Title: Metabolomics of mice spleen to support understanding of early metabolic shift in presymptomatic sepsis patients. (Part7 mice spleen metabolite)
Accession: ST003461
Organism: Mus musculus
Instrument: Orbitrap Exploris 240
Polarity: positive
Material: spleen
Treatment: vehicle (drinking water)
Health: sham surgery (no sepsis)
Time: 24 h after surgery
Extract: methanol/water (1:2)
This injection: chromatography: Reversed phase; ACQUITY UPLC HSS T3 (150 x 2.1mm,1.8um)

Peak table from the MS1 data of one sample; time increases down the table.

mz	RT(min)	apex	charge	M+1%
343.216	6.23	3.1e5	-	-
398.239	6.23	2.8e5	-	-
669.303	6.23	2.6e5	2	68
215.139	6.23	2.3e5	-	-
685.274	6.23	2.3e5	-	-
725.915	6.23	2.2e5	-	-
332.182	6.23	2.2e5	-	-
396.706	6.24	1.7e6	2	50
500.356	6.24	1.6e6	-	-
553.572	6.24	6.5e5	2	72
250.681	6.24	5.6e5	-	-
763.416	6.24	3.7e5	3	74
463.724	6.24	3.5e5	2	57
866.899	6.24	3.4e5	-	-
866.699	6.24	3.3e5	-	-
507.724	6.24	3.1e5	-	-
333.156	6.24	2.7e5	-	-
201.123	6.24	2.2e5	-	-
261.127	6.26	1.6e6	-	-
263.142	6.26	1.5e6	-	-
485.772	6.26	1.2e6	2	59
553.823	6.26	7.2e5	-	-
314.208	6.26	6.6e5	-	-
332.218	6.26	5.9e5	-	-
391.198	6.26	5.4e5	-	-
650.362	6.26	4.7e5	3	88
343.198	6.26	4.3e5	-	-
354.200	6.26	3.5e5	-	-
626.289	6.26	3.1e5	-	-
641.755	6.26	3.0e5	-	-
396.178	6.26	2.4e5	-	-
725.665	6.26	2.4e5	-	-
528.811	6.26	2.2e5	-	-
543.306	6.26	2.1e5	-	-
604.831	6.27	2.2e6	2	62
296.158	6.27	1.5e6	1	13
538.962	6.27	1.4e6	3	74
408.686	6.27	1.3e6	-	-
185.128	6.27	1.1e6	-	-
239.137	6.27	7.9e5	-	-
